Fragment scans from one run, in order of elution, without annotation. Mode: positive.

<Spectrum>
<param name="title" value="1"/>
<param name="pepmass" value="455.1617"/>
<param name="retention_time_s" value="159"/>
<mass>107.0477 181.0669 199.0745 200.0778 239.0713 255.0653 349.1073</mass>
<height>17 5 100 9 12 7 5</height>
</Spectrum>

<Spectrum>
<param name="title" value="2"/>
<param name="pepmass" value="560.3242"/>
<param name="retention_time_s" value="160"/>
<mass>87.0427 89.0595 133.0863 166.0839 177.1118 188.1017 198.9882 221.1398 277.1007 283.1775 391.1975 435.2086 481.2565 523.2783 551.3064 557.3053 557.8055 558.2778 558.3826 558.8203</mass>
<height>16 30 54 27 100 21 17 24 19 34 19 28 20 27 17 63 75 23 46 21</height>
</Spectrum>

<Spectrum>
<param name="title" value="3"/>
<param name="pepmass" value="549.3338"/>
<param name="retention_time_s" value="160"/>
<mass>89.0579 117.0927 126.0935 133.0843 134.0854 144.0775 159.0936 175.0992 177.1128 178.1188 195.0983 221.1359 243.1184 273.1283 283.1764 284.1736 287.1458 331.1819 391.1958 393.2014 435.2165 463.2406 479.2564 482.2647 494.0037 523.2728 525.2956</mass>
<height>38 5 5 100 5 7 5 11 48 9 5 9 8 6 13 4 8 7 5 5 5 5 6 6 6 7 7</height>
</Spectrum>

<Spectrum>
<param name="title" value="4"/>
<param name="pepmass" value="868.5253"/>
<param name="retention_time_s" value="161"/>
<mass>109.1068 114.0900 126.1253 129.0529 137.0565 143.0858 144.1380 147.0415 147.0638 147.1156 159.1157 172.0668 180.1063 197.1306 253.1978 254.2094 271.2058 339.2238 396.3308 397.3208 414.3317 502.1190 624.0044 822.4362 850.5072 851.5096 852.5106 866.4906</mass>
<height>11 34 9 38 10 12 11 13 24 10 9 9 8 17 100 8 13 10 12 8 20 11 8 9 39 24 14 76</height>
</Spectrum>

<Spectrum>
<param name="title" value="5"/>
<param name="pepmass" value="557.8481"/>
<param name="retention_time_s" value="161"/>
<mass>81.0662 89.0592 133.0859 135.0873 139.0343 144.0412 147.0443 163.0375 166.0917 175.0962 177.1124 180.1095 199.1199 221.1258 233.0675 251.0829 281.1008 283.1784 287.1410 295.1061 375.1987 419.2250 437.2208 463.2572 479.2454 481.2586 556.2985</mass>
<height>9 13 85 8 8 13 14 10 30 12 100 9 9 8 14 10 9 20 10 13 10 9 9 10 9 8 11</height>
</Spectrum>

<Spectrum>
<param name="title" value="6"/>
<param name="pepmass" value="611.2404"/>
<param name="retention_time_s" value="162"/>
<mass>263.1198 291.1133 292.1168 449.1697 450.1731 468.2557</mass>
<height>14 29 5 100 29 7</height>
</Spectrum>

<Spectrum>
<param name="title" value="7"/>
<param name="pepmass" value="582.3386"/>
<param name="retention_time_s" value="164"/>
<mass>89.0590 131.0701 133.0854 144.0777 166.0882 177.1118 188.1041 221.1405 240.1120 243.1245 287.1458 321.1218 349.1804 375.1998 409.2375 419.1721 525.2990 558.0120 569.3097 579.3143 579.8165 580.3162 580.8213</mass>
<height>30 23 100 35 27 68 25 48 15 17 22 16 22 14 15 20 15 15 24 46 76 22 19</height>
</Spectrum>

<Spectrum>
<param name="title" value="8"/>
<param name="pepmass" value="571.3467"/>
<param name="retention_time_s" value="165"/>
<mass>89.0580 117.0880 124.0799 131.0675 133.0847 134.0886 144.0789 177.1123 178.1124 195.1221 203.1296 221.1399 239.1481 243.1121 265.1603 283.1740 331.1739 347.1690 375.1995 391.1982 393.2134 435.2170 481.2606 523.2708 569.3093</mass>
<height>19 5 5 4 100 7 11 65 7 5 4 20 4 4 4 10 10 8 4 5 7 4 5 4 7</height>
</Spectrum>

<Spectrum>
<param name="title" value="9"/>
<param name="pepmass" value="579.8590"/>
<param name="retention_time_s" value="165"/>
<mass>89.0584 117.0871 131.0699 133.0839 134.0864 144.0761 177.1114 188.1013 189.1069 199.0951 210.1173 221.1412 226.0858 261.1041 265.1731 283.1779 375.2021 393.2089 419.1634 419.2213 435.2207 438.2446 523.2743 577.3339</mass>
<height>34 7 9 94 11 9 100 14 6 10 9 25 7 7 8 18 6 7 7 7 7 6 11 7</height>
</Spectrum>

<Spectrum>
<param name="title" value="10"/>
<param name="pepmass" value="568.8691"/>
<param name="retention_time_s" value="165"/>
<mass>87.0418 89.0594 131.0686 131.0911 133.0835 134.0891 135.1000 137.0619 151.0971 177.1099 180.1034 188.1068 199.0942 217.1083 221.1380 239.1494 243.1197 265.1618 283.1725 330.0922 331.1697 375.1971 398.3485 435.2313 437.2252 479.2461 551.3115 567.3158</mass>
<height>7 22 7 7 100 8 7 9 7 77 6 7 10 6 40 6 7 6 10 7 6 14 6 9 13 12 6 11</height>
</Spectrum>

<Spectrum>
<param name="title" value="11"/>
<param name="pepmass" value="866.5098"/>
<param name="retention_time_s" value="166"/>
<mass>866.4883</mass>
<height>100</height>
</Spectrum>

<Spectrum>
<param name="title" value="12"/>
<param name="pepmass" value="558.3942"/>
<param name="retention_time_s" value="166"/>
<mass>111.0434 133.0845 134.0886 139.0386 147.0471 177.0909 177.1112 213.1677 215.1049 239.1566 245.0503 274.1145 541.0850</mass>
<height>46 60 42 56 58 82 100 46 46 56 44 43 52</height>
</Spectrum>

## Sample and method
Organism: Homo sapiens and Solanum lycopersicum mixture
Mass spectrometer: maXis
Serum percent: 0
Material: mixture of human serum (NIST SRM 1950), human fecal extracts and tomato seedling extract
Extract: 70/30 methanol/water, SPE Oasis HLB
Dataset: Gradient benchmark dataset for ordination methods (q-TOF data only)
